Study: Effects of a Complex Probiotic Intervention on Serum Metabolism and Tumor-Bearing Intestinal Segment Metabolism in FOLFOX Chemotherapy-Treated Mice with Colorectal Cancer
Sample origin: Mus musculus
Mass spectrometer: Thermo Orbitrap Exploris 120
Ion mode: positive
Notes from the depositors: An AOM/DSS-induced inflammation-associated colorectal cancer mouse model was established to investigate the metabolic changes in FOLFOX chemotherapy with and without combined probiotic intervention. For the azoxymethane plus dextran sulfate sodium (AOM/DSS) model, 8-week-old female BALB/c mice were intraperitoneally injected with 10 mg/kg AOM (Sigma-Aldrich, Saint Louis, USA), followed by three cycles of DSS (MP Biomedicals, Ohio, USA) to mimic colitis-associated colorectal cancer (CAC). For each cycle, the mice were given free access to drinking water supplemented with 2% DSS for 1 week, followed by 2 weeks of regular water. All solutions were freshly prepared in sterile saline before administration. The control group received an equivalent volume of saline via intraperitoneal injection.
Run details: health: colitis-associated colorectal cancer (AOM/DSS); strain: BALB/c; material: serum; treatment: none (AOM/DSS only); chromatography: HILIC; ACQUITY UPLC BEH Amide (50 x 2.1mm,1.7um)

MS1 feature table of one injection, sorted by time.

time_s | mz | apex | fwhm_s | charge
183 | 483.838 | 2.0e5 | 3 | -
183 | 572.741 | 2.0e5 | 3 | -
183 | 376.826 | 2.0e5 | 3 | -
183 | 416.896 | 2.0e5 | 3 | -
183 | 474.765 | 1.9e5 | 5 | -
183 | 672.698 | 1.9e5 | 4 | -
183 | 531.824 | 1.8e5 | 3 | -
183 | 220.941 | 1.6e5 | 5 | -
183 | 906.614 | 1.6e5 | 3 | -
183 | 433.846 | 1.5e5 | 3 | -
183 | 276.850 | 1.5e5 | 3 | -
183 | 473.782 | 1.5e5 | 3 | -
183 | 334.873 | 1.4e5 | 3 | -
183 | 456.831 | 1.4e5 | 4 | -
183 | 335.869 | 1.4e5 | 3 | -
183 | 280.949 | 1.4e5 | 6 | -
183 | 141.913 | 1.2e5 | 5 | -
183 | 376.807 | 1.1e5 | 3 | -
183 | 648.654 | 1.1e5 | 3 | -
183 | 334.815 | 1.1e5 | 3 | -
183 | 375.804 | 1.1e5 | 3 | -
183 | 494.768 | 1.1e5 | 3 | -
183 | 77.927 | 9.4e4 | 3 | -
183 | 635.414 | 8.7e4 | 6 | -
183 | 561.377 | 8.7e4 | 6 | -
183 | 660.680 | 8.3e4 | 5 | -
184 | 96.928 | 2.4e6 | 5 | -
184 | 84.911 | 1.3e6 | 4 | -
184 | 156.042 | 5.5e5 | 6 | -
184 | 414.763 | 5.2e5 | 5 | -
184 | 86.909 | 5.1e5 | 4 | -
184 | 247.949 | 3.4e5 | 4 | -
184 | 375.099 | 3.2e5 | 3 | -
184 | 345.002 | 3.1e5 | 3 | -
184 | 385.861 | 2.4e5 | 4 | -
184 | 347.924 | 2.3e5 | 3 | -
184 | 467.807 | 1.6e5 | 3 | -
184 | 402.098 | 1.4e5 | 3 | -
184 | 329.895 | 1.2e5 | 3 | -
184 | 796.526 | 9.6e4 | 5 | -
184 | 98.926 | 9.6e4 | 5 | -
184 | 416.761 | 9.2e4 | 3 | -
184 | 279.953 | 8.8e4 | 6 | -
184 | 314.788 | 2.2e6 | 6 | -
184 | 232.842 | 8.9e5 | 6 | -
184 | 370.754 | 8.8e5 | 6 | -
184 | 316.786 | 7.8e5 | 6 | -
184 | 414.744 | 3.2e5 | 6 | -
184 | 140.047 | 2.8e5 | 4 | -
184 | 452.700 | 2.5e5 | 6 | -
184 | 514.700 | 2.4e5 | 6 | -
184 | 196.952 | 2.3e5 | 9 | -
184 | 176.008 | 1.8e5 | 6 | -
184 | 476.744 | 1.6e5 | 6 | -
184 | 376.788 | 1.5e5 | 6 | -
184 | 189.967 | 1.4e5 | 3 | -
184 | 416.742 | 1.4e5 | 6 | -
184 | 276.832 | 1.3e5 | 6 | -
184 | 318.783 | 1.3e5 | 6 | -
184 | 454.698 | 1.2e5 | 6 | -
184 | 678.654 | 1.2e5 | 6 | -
184 | 432.842 | 1.1e5 | 6 | -
184 | 612.677 | 1.0e5 | 5 | -
184 | 478.742 | 7.6e4 | 6 | -
185 | 102.091 | 2.2e6 | 9 | -
185 | 160.901 | 9.9e5 | 8 | -
185 | 298.814 | 3.2e5 | 5 | -
185 | 415.739 | 2.0e5 | 7 | -
185 | 576.699 | 2.0e5 | 6 | -
185 | 638.699 | 1.9e5 | 6 | -
185 | 162.899 | 1.5e5 | 9 | -
185 | 516.698 | 1.3e5 | 6 | -
185 | 184.133 | 1.3e5 | 3 | -
185 | 640.699 | 1.1e5 | 3 | -
185 | 333.793 | 1.0e5 | 8 | -
185 | 300.812 | 9.7e4 | 4 | -
185 | 277.105 | 9.6e4 | 5 | -
185 | 277.827 | 7.2e4 | 3 | -
185 | 436.726 | 6.8e4 | 3 | -
186 | 70.065 | 1.2e6 | 11 | -
186 | 354.780 | 1.6e5 | 4 | -
186 | 216.868 | 1.4e5 | 5 | -
186 | 145.108 | 1.1e5 | 9 | -
186 | 158.129 | 7.0e4 | 9 | -
186 | 141.066 | 2.0e6 | 4 | 1
186 | 174.124 | 1.3e6 | 4 | -
186 | 174.113 | 8.9e5 | 2 | -
186 | 229.155 | 3.0e5 | 9 | -
186 | 241.155 | 2.7e5 | 9 | -
186 | 123.055 | 1.6e5 | 2 | -
186 | 78.956 | 1.5e5 | 11 | -
186 | 133.032 | 7.0e4 | 9 | -
187 | 119.118 | 1.5e5 | 11 | -
187 | 168.077 | 8.9e4 | 9 | -
187 | 266.152 | 7.6e4 | 10 | -
187 | 87.067 | 6.7e4 | 7 | -
188 | 144.102 | 1.2e5 | 6 | -
188 | 95.060 | 7.4e4 | 7 | -
188 | 144.113 | 6.8e4 | 12 | -
189 | 228.160 | 2.2e5 | 4 | -
